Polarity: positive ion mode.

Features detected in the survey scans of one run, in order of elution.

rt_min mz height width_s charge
17.74 338.319 2.9e1 4 -
17.74 909.718 2.5e1 3 -
17.75 672.581 5.6e1 3 -
17.75 588.498 5.1e1 13 -
17.75 617.524 4.7e1 6 -
17.75 539.491 2.9e1 6 -
17.75 530.805 2.6e1 4 -
17.75 326.857 2.5e1 4 -
17.76 658.565 5.3e1 5 -
17.76 659.553 4.8e1 5 -
17.76 1221.628 4.5e1 13 -
17.76 841.720 3.8e1 3 -
17.76 742.643 2.5e1 4 -
17.76 507.430 2.0e1 5 -
17.76 722.356 1.8e1 5 -
17.77 631.533 5.3e1 5 -
17.77 574.486 5.2e1 4 -
17.77 877.772 4.9e1 2 -
17.77 1022.548 4.8e1 8 -
17.77 651.605 4.6e1 14 -
17.77 534.466 4.0e1 9 -
17.77 666.766 3.3e1 4 -
17.77 1045.648 2.5e1 3 -
17.78 560.464 4.9e1 7 -
17.78 589.498 4.7e1 14 -
17.78 670.578 4.1e1 8 -
17.78 600.498 3.9e1 4 -
17.78 661.571 3.9e1 4 -
17.78 575.483 3.4e1 10 -
17.78 561.470 3.3e1 4 -
17.78 536.472 5.0e1 4 -
17.78 598.552 3.8e1 5 -
17.78 215.121 2.8e1 3 -
17.78 541.507 1.6e1 3 -
17.79 605.529 5.7e1 12 -
17.79 675.603 4.2e1 3 -
17.83 304.876 5.7e1 3 -
17.83 117.962 5.5e1 3 -
17.83 375.773 4.9e1 4 -
17.83 121.963 4.3e1 3 -
17.83 124.964 2.8e1 3 -
17.83 487.695 2.7e1 4 -
17.85 126.966 4.1e1 6 -
17.85 139.467 1.7e1 2 -
17.86 240.881 3.3e1 5 -
17.86 443.711 1.2e1 3 -
17.87 544.618 1.3e1 4 -
17.88 458.711 3.2e1 4 -
17.88 225.899 2.2e1 3 -
17.89 425.730 5.6e1 3 -
17.89 413.714 4.9e1 3 -
17.89 314.808 4.2e1 3 -
17.89 529.633 2.2e1 5 -
17.89 647.524 1.5e1 3 -
17.89 131.932 4.7e1 4 -
17.89 293.843 3.2e1 4 -
17.89 174.952 2.8e1 2 -
17.89 212.877 2.6e1 6 -
17.89 427.729 1.7e1 4 -
17.90 131.936 4.7e1 5 -
17.90 217.858 3.7e1 6 -
17.91 259.885 5.0e1 4 -
17.91 110.973 9.4e0 5 -
17.92 145.932 4.4e1 2 -
17.92 140.956 2.6e1 2 -
17.93 156.965 3.9e1 4 -
17.93 304.875 3.1e1 4 -
17.94 275.876 5.1e1 6 -
17.94 139.966 3.5e1 7 -
17.94 158.005 2.1e1 7 -
17.95 147.969 5.8e1 12 -
17.95 117.939 2.2e1 7 -
17.96 110.523 2.7e1 16 -
17.96 451.759 1.6e1 3 -
17.97 199.980 2.2e1 3 -
17.97 506.694 1.0e1 4 -
17.98 537.665 1.5e1 7 -
17.98 153.950 1.4e1 5 -
17.99 210.922 5.4e1 9 -
17.99 339.828 1.3e1 3 -
18.00 133.971 2.3e1 4 -
18.00 204.960 1.0e1 4 -
18.00 125.970 1.4e1 4 -
18.00 456.737 1.4e1 6 -
18.01 131.973 2.9e1 12 -
18.01 156.965 2.7e1 4 -
18.01 249.384 2.5e1 5 -
18.01 153.001 1.9e1 8 -
18.01 426.729 1.4e1 6 -
18.01 654.577 1.0e1 6 -
18.02 386.807 3.6e1 12 -
18.02 185.912 2.5e1 5 -
18.02 249.378 2.5e1 6 -
18.02 133.975 2.3e1 5 -
18.02 140.957 1.7e1 3 -
18.02 173.950 1.4e1 9 -
18.02 191.931 1.2e1 5 -
18.02 122.963 1.0e1 9 -
18.02 246.402 9.6e0 5 -
18.03 115.969 3.6e1 2 -
18.03 125.472 2.0e1 12 -
18.03 131.927 1.1e1 3 -
18.03 533.692 1.0e1 4 -
18.04 185.955 3.2e1 8 -
18.04 194.922 1.1e1 6 -
18.05 139.967 4.8e1 3 -
18.05 195.919 1.8e1 5 -
18.05 423.761 1.2e1 3 -
18.05 457.721 1.0e1 6 -
18.05 309.828 3.6e1 5 -
18.05 109.026 1.1e1 6 -
18.06 246.858 4.5e1 5 -
18.06 412.737 1.9e1 3 -
18.06 294.840 1.2e1 4 -
18.07 165.448 4.2e1 12 -
18.07 223.906 2.2e1 5 -
18.07 480.700 1.0e1 5 -
18.08 408.760 2.4e1 6 -
18.08 195.915 1.2e1 4 -
18.09 416.725 1.3e1 5 -
18.09 220.875 9.1e0 6 -
18.10 169.975 3.2e1 4 -
18.10 133.972 2.1e1 7 -
18.10 185.916 1.8e1 4 -
18.11 136.464 1.4e1 4 -
18.11 146.976 1.4e1 5 -
18.11 127.970 1.2e1 5 -
18.11 293.834 4.5e1 8 -
18.11 415.721 2.1e1 3 -
18.11 260.870 1.5e1 6 -
18.11 125.476 1.3e1 8 -
18.12 338.827 3.9e1 4 -
18.12 303.872 2.7e1 6 -
18.12 191.930 1.2e1 6 -
18.13 149.950 1.5e1 4 -
18.13 117.966 1.3e1 5 -
18.14 145.933 3.3e1 8 -
18.14 110.522 1.5e1 4 -
18.14 411.753 9.1e0 5 -
18.15 100.518 1.3e1 5 -
18.16 410.744 2.7e1 15 -
18.16 171.994 2.4e1 6 -
18.16 455.738 1.3e1 3 -
18.16 607.607 1.0e1 6 -
18.17 248.869 1.2e1 6 -
18.17 270.879 9.7e0 7 -
18.18 293.829 5.5e1 3 -
18.18 112.966 3.7e1 9 -
18.18 303.866 2.8e1 8 -
18.18 276.885 2.0e1 7 -
18.18 153.942 1.2e1 6 -
18.19 304.880 1.9e1 6 -
18.19 131.971 1.3e1 5 -
18.20 338.832 4.1e1 4 -
18.20 125.478 1.1e1 6 -
18.20 110.528 1.1e1 4 -
18.21 145.936 4.0e1 8 -
18.21 294.844 1.2e1 5 -
18.21 332.857 1.1e1 5 -
18.22 263.861 3.1e1 4 -
18.22 305.855 2.2e1 5 -
18.22 304.873 1.6e1 3 -
18.22 103.962 1.0e1 4 -
18.22 159.966 4.2e1 10 -
18.22 169.979 1.8e1 5 -
18.23 408.768 3.1e1 5 -
18.23 223.901 1.2e1 2 -
18.24 291.845 1.9e1 5 -
18.24 415.728 1.8e1 5 -
18.24 149.958 1.4e1 7 -
18.24 139.022 1.1e1 4 -
18.25 275.878 2.3e1 4 -
18.26 115.969 3.9e1 13 -
18.26 363.769 2.7e1 6 -
18.26 509.670 1.0e1 3 -
18.26 163.946 9.1e0 4 -
18.27 338.825 3.7e1 11 -
18.27 293.829 3.0e1 4 -
18.27 100.516 1.6e1 5 -
18.27 153.942 1.2e1 6 -
18.27 217.854 1.0e1 4 -
18.27 114.969 4.6e1 8 -
18.27 263.856 4.1e1 3 -
18.27 408.759 3.2e1 6 -
18.27 184.980 1.9e1 7 -
18.28 143.962 5.0e1 14 -
18.28 137.975 1.1e1 4 -
18.28 265.848 9.1e0 5 -
18.29 310.831 3.1e1 5 -
18.29 262.854 2.0e1 10 -
18.29 112.023 9.1e0 4 -
18.30 111.975 5.2e1 9 -
18.30 406.764 1.2e1 6 -
18.30 260.880 1.1e1 3 -
18.31 144.936 1.6e1 17 -
18.32 193.915 5.8e1 8 -
18.32 118.950 3.0e1 3 -
18.33 143.960 4.3e1 10 -
18.34 236.939 1.6e1 4 -
18.34 100.511 1.2e1 5 -
